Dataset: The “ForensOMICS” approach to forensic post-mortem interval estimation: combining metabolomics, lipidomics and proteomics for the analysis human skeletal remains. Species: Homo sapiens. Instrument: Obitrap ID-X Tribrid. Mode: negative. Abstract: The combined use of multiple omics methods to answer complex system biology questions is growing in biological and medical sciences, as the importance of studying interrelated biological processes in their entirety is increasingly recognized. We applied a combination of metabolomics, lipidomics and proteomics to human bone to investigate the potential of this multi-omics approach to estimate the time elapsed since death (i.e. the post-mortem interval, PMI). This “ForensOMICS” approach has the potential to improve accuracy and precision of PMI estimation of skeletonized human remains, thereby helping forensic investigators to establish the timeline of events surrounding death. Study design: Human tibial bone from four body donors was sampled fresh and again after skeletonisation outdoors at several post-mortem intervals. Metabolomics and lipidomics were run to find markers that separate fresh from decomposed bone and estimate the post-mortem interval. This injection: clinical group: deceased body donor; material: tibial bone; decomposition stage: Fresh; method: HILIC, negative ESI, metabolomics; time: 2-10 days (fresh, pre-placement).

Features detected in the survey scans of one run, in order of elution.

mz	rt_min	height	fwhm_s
881.521	5.47	1.1e5	6
763.495	5.47	6.9e4	12
875.504	5.47	4.0e4	7
1027.228	5.47	3.8e4	4
810.487	5.48	1.0e5	14
1192.769	5.48	4.6e4	6
815.540	5.48	4.2e4	6
643.469	5.49	6.2e4	7
1104.226	5.49	3.4e4	5
749.544	5.50	4.9e4	6
719.506	5.52	3.1e4	6
446.375	5.53	1.1e5	6
789.585	5.53	1.0e5	7
781.571	5.53	3.6e4	7
991.661	5.53	3.0e4	22
730.328	5.54	5.7e4	20
975.672	5.55	3.9e4	20
992.665	5.55	3.4e4	8
1002.692	5.57	4.5e4	18
672.486	5.58	3.0e4	6
793.490	5.59	7.4e4	8
1001.689	5.60	8.6e4	14
674.510	5.61	3.2e4	11
662.839	5.62	3.1e4	16
516.417	5.64	6.3e4	6
853.601	5.64	3.1e4	22
513.333	5.65	1.2e5	6
543.436	5.65	6.4e4	6
637.339	5.65	4.1e4	4
651.481	5.65	4.1e4	7
526.446	5.66	1.3e5	6
640.422	5.66	3.6e4	5
540.352	5.67	9.7e4	5
431.351	5.67	4.2e4	7
807.595	5.69	4.4e4	7
771.563	5.69	3.6e4	11
705.527	5.69	3.2e4	13
655.504	5.69	3.2e4	4
1181.749	5.69	3.1e4	6
779.564	5.69	3.1e4	16
1019.698	5.71	6.2e4	77
510.879	5.71	5.2e4	63
789.537	5.73	3.2e4	5
808.599	5.73	2.9e4	6
677.497	5.74	1.2e5	12
815.601	5.74	8.3e4	13
518.300	5.74	3.0e4	31
409.309	5.75	1.0e5	7
694.488	5.75	1.0e5	9
667.469	5.75	6.4e4	9
703.513	5.75	4.3e4	15
791.474	5.75	3.2e4	11
578.866	5.76	4.5e4	119
553.465	5.77	6.3e4	6
542.432	5.79	8.5e4	6
569.451	5.79	8.2e4	6
666.438	5.80	4.7e4	6
841.616	5.81	8.6e4	6
561.301	5.81	3.2e4	13
780.566	5.83	3.4e4	16
436.875	5.84	4.6e4	35
765.578	5.85	8.3e4	10
712.836	5.86	3.1e4	26
789.585	5.87	1.0e5	9
778.589	5.87	4.6e4	6
641.453	5.87	3.4e4	9
455.248	5.89	8.8e4	178
723.519	5.89	4.2e4	6
785.512	5.89	3.4e4	6
869.521	5.91	1.3e5	6
673.521	5.91	5.1e4	6
815.601	5.92	1.3e5	14
937.508	5.92	6.7e4	6
805.579	5.92	5.5e4	7
668.472	5.92	5.5e4	13
757.417	5.92	5.0e4	6
651.481	5.92	4.2e4	6
863.504	5.92	3.7e4	6
660.431	5.93	7.2e4	5
633.411	5.93	4.7e4	5
1005.495	5.93	3.9e4	6
558.450	5.93	3.1e4	6
931.491	5.94	3.1e4	6
745.547	5.95	1.4e5	7
655.513	5.95	4.3e4	6
677.497	5.97	1.2e5	9
994.682	5.97	3.5e4	28
694.487	5.98	1.0e5	7
667.468	5.98	7.5e4	8
729.528	5.98	6.5e4	7
1013.701	5.98	4.3e4	30
639.481	5.99	3.6e4	7
504.863	6.00	4.9e4	65
678.501	6.01	6.9e4	8
747.562	6.01	6.2e4	6
695.491	6.01	4.6e4	8
1014.706	6.01	3.6e4	25
791.474	6.02	4.6e4	6
582.878	6.03	1.1e5	177
650.367	6.03	5.2e4	45
807.594	6.03	5.0e4	13
681.528	6.04	8.6e4	9
982.722	6.04	7.2e4	29
718.536	6.04	3.2e4	6
1024.732	6.05	1.2e5	20
759.563	6.05	1.0e5	7
997.711	6.05	1.2e5	27
611.466	6.05	5.8e4	6
831.546	6.08	1.3e5	6
1136.651	6.08	4.3e4	6
751.570	6.08	4.1e4	6
637.321	6.08	2.9e4	28
841.616	6.09	1.2e5	6
981.718	6.09	1.2e5	30
899.532	6.09	5.0e4	6
712.480	6.09	4.3e4	7
967.519	6.09	3.4e4	6
1039.723	6.09	3.2e4	31
1008.738	6.10	1.3e5	21
588.474	6.10	9.0e4	7
615.493	6.10	8.1e4	6
833.611	6.10	7.3e4	9
861.546	6.10	4.1e4	6
421.278	6.10	3.9e4	45
844.413	6.10	3.1e4	26
823.626	6.11	3.2e4	12
509.350	6.12	9.6e4	172
829.615	6.14	6.4e4	5
922.608	6.14	5.3e4	5
517.298	6.15	7.1e4	86
941.201	6.16	1.2e5	5
779.601	6.16	1.2e5	13
777.586	6.16	7.5e4	11
688.498	6.16	5.8e4	20
374.905	6.16	5.3e4	212
1066.208	6.16	5.3e4	4
1065.207	6.16	4.8e4	6
572.850	6.16	3.8e4	54
731.329	6.16	3.7e4	26
744.552	6.16	3.4e4	6
993.680	6.17	4.5e4	30
1019.217	6.17	3.7e4	6
661.479	6.17	3.3e4	10
1075.722	6.20	3.0e4	19
1020.700	6.21	5.4e4	27
372.900	6.21	4.9e4	46
723.539	6.21	4.2e4	9
558.453	6.21	3.2e4	4
687.495	6.22	9.3e4	11
714.514	6.22	7.9e4	10
530.432	6.22	5.8e4	6
718.536	6.22	3.6e4	7
540.461	6.23	1.0e5	6
965.724	6.23	6.3e4	17
557.451	6.23	4.8e4	5
575.429	6.23	3.4e4	7
703.513	6.23	3.3e4	7
362.939	6.23	3.2e4	67
991.740	6.24	9.8e4	26
789.584	6.24	5.3e4	8
676.390	6.24	4.2e4	65
873.606	6.24	3.3e4	21
995.697	6.25	1.0e5	27
576.861	6.25	6.0e4	65
1011.687	6.25	3.6e4	18
689.495	6.25	3.2e4	15
377.299	6.25	3.1e4	95
811.498	6.25	2.9e4	12
665.497	6.26	6.2e4	7
510.348	6.26	3.1e4	28
644.849	6.27	4.8e4	63
649.371	6.27	4.4e4	62
570.472	6.28	3.2e4	5
655.513	6.29	6.4e4	8
907.647	6.29	4.3e4	9
441.279	6.29	3.1e4	12
705.528	6.29	3.1e4	16
807.628	6.30	7.4e4	15
696.568	6.31	8.0e4	11
735.563	6.31	6.3e4	7
442.892	6.31	5.8e4	181
483.326	6.32	9.2e4	58
691.512	6.32	8.4e4	5
723.587	6.32	5.8e4	8
446.261	6.32	3.6e4	55
821.574	6.32	3.1e4	16
726.384	6.33	7.7e4	54
947.678	6.33	4.2e4	16
820.572	6.33	3.6e4	5
787.530	6.33	3.0e4	8
772.374	6.34	8.5e4	30
482.331	6.34	7.7e4	66
855.616	6.34	4.1e4	8
720.408	6.34	3.9e4	29
861.642	6.34	3.9e4	7
767.565	6.34	3.3e4	6
1021.714	6.35	1.5e5	26
1006.723	6.35	1.0e5	27
368.888	6.35	5.1e4	32
605.334	6.35	4.7e4	48
875.621	6.35	3.9e4	28
839.622	6.35	3.6e4	18
755.351	6.35	3.0e4	18
440.887	6.36	6.2e4	57
786.526	6.36	5.5e4	9
978.690	6.36	4.9e4	34
803.601	6.37	1.4e5	8
682.532	6.37	1.1e5	9
508.874	6.37	8.2e4	53
973.694	6.37	6.1e4	13
896.584	6.37	5.1e4	4
909.620	6.37	3.9e4	5
693.529	6.37	3.7e4	10
969.677	6.37	2.9e4	22
675.387	6.38	7.7e4	81
1042.586	6.38	5.1e4	5
753.546	6.38	3.8e4	12
586.459	6.38	3.5e4	4
971.685	6.38	3.2e4	34
648.368	6.39	8.6e4	57
618.351	6.39	6.0e4	31
606.322	6.39	5.7e4	8
684.337	6.39	4.6e4	48
781.578	6.39	4.2e4	6
1102.248	6.39	3.6e4	5
861.604	6.39	3.5e4	6
761.554	6.39	3.1e4	4
837.608	6.39	2.9e4	15
860.603	6.39	2.9e4	4
596.487	6.40	1.0e5	5
600.373	6.40	7.8e4	86
849.606	6.40	7.7e4	28
535.384	6.40	5.2e4	43
566.477	6.40	4.3e4	8
727.387	6.40	3.6e4	64
1177.245	6.40	3.4e4	4
798.424	6.40	3.3e4	11
655.361	6.40	3.1e4	17
645.384	6.40	2.9e4	4
829.616	6.42	1.3e5	7
1013.494	6.42	1.3e5	11
1081.481	6.42	7.6e4	5
1087.500	6.42	5.9e4	4
874.512	6.42	5.8e4	11
889.493	6.42	5.6e4	10
536.197	6.42	4.5e4	76
1009.482	6.42	3.8e4	11
690.390	6.42	3.0e4	53
957.479	6.42	2.9e4	11
919.707	6.42	2.9e4	17
977.688	6.43	6.4e4	31
731.544	6.43	4.2e4	12
1004.707	6.44	6.2e4	40
439.352	6.44	6.1e4	10
750.527	6.44	4.2e4	5
597.491	6.44	3.6e4	5
1029.718	6.44	3.4e4	22
615.410	6.44	3.2e4	3
968.511	6.44	3.0e4	11
946.511	6.45	1.3e5	9
833.612	6.45	1.1e5	7
583.213	6.45	4.5e4	13
786.575	6.45	4.4e4	7
833.543	6.45	4.4e4	9
929.530	6.45	3.9e4	9
821.506	6.45	3.8e4	7
625.260	6.45	3.8e4	16
512.176	6.45	3.7e4	14
863.620	6.45	3.1e4	19
861.542	6.46	1.2e5	7
689.545	6.46	9.5e4	6
831.524	6.46	7.6e4	7
1079.837	6.46	5.5e4	7
747.330	6.46	4.7e4	7
875.508	6.46	4.2e4	10
692.512	6.46	3.2e4	6
707.544	6.47	1.5e5	8
747.307	6.47	5.8e4	6
878.662	6.47	5.6e4	9
897.487	6.47	4.0e4	6
1003.704	6.48	8.3e4	50
469.127	6.48	3.9e4	18
704.581	6.48	3.6e4	6
713.474	6.48	3.4e4	9
899.510	6.48	3.0e4	7
766.578	6.49	5.5e4	7
787.574	6.49	4.1e4	8
909.664	6.49	2.9e4	22
867.515	6.49	1.1e5	9
754.390	6.49	9.9e4	6
832.539	6.49	9.7e4	9
742.808	6.49	9.7e4	6
747.801	6.49	7.0e4	5
823.590	6.49	4.7e4	28
741.540	6.49	3.9e4	7
895.493	6.49	3.4e4	6
930.533	6.49	2.9e4	7
639.445	6.50	4.0e4	5
733.438	6.50	3.9e4	17
873.509	6.51	1.0e5	10
900.524	6.51	4.8e4	9
597.435	6.51	4.6e4	9
617.353	6.52	1.4e5	102
1019.511	6.52	1.2e5	6
859.627	6.52	6.4e4	6
723.539	6.52	4.8e4	11
1082.484	6.52	4.2e4	11
653.497	6.52	4.0e4	7
537.379	6.52	3.1e4	13
717.529	6.53	1.3e5	6
826.557	6.53	1.0e5	6
660.514	6.53	7.8e4	6
941.496	6.53	5.5e4	11
776.541	6.55	1.1e5	9
1149.469	6.55	3.7e4	6
760.555	6.57	7.1e4	6
885.602	6.57	3.1e4	11
999.727	6.58	9.6e4	21
983.734	6.59	9.3e4	15
831.632	6.59	5.3e4	6
757.559	6.59	3.6e4	8
977.539	6.59	3.1e4	6
451.377	6.60	1.5e5	5
909.552	6.60	5.8e4	6
911.619	6.60	3.0e4	9
671.500	6.61	3.3e4	5
835.625	6.62	1.5e5	8
724.607	6.62	5.8e4	7
714.578	6.62	2.9e4	6
613.422	6.63	6.8e4	5
1026.748	6.63	5.6e4	17
737.428	6.63	5.3e4	6
640.441	6.64	7.9e4	6
984.738	6.64	5.9e4	16
440.284	6.64	2.9e4	31
605.334	6.65	4.4e4	13
772.374	6.67	8.8e4	16
1025.744	6.67	8.0e4	26
781.579	6.67	7.8e4	6
1010.754	6.67	7.6e4	17
727.387	6.67	4.7e4	30
767.601	6.67	4.3e4	11
873.666	6.67	4.2e4	6
703.545	6.67	3.2e4	6
731.330	6.67	3.1e4	13
865.638	6.67	3.1e4	3
945.700	6.67	3.0e4	12
998.715	6.68	5.7e4	22
412.121	6.68	5.3e4	19
862.645	6.68	4.7e4	6
653.461	6.68	4.6e4	8
775.948	6.68	3.5e4	5
933.662	6.68	3.2e4	11
625.465	6.69	4.5e4	5
631.345	6.69	3.1e4	17
804.605	6.69	3.1e4	5
774.375	6.69	2.9e4	7
488.322	6.70	3.8e4	40
821.612	6.70	3.7e4	9
1011.759	6.70	3.1e4	7
708.825	6.70	3.0e4	13
755.351	6.70	2.9e4	16
650.866	6.70	7.9e4	14
702.542	6.70	5.8e4	7
607.324	6.70	3.5e4	9
466.301	6.72	7.5e4	33
807.596	6.72	7.3e4	8
430.926	6.72	3.4e4	13
458.877	6.72	3.0e4	12
870.544	6.73	1.3e5	6
967.739	6.74	5.4e4	15
938.531	6.74	5.3e4	6
594.443	6.74	3.1e4	7
908.629	6.75	5.4e4	5
666.460	6.76	3.8e4	5
725.602	6.76	3.8e4	7
508.471	6.77	5.9e4	6
1053.926	6.77	3.0e4	5
567.454	6.77	3.0e4	5
708.612	6.78	1.3e5	6
734.563	6.78	8.4e4	13
598.503	6.78	5.7e4	5
859.627	6.78	5.7e4	6
620.454	6.78	4.6e4	5
779.601	6.79	1.5e5	6
791.602	6.79	1.3e5	9
698.583	6.79	7.2e4	7
588.398	6.79	4.4e4	5
885.603	6.80	3.4e4	7
762.582	6.81	8.5e4	7
897.559	6.81	3.1e4	4
837.641	6.82	8.0e4	7
993.756	6.82	7.6e4	10
734.531	6.82	7.3e4	6
823.625	6.82	6.9e4	22
847.628	6.82	4.3e4	13
753.588	6.82	3.4e4	5
584.487	6.82	3.4e4	5
698.410	6.82	3.0e4	36
1021.527	6.83	8.4e4	6
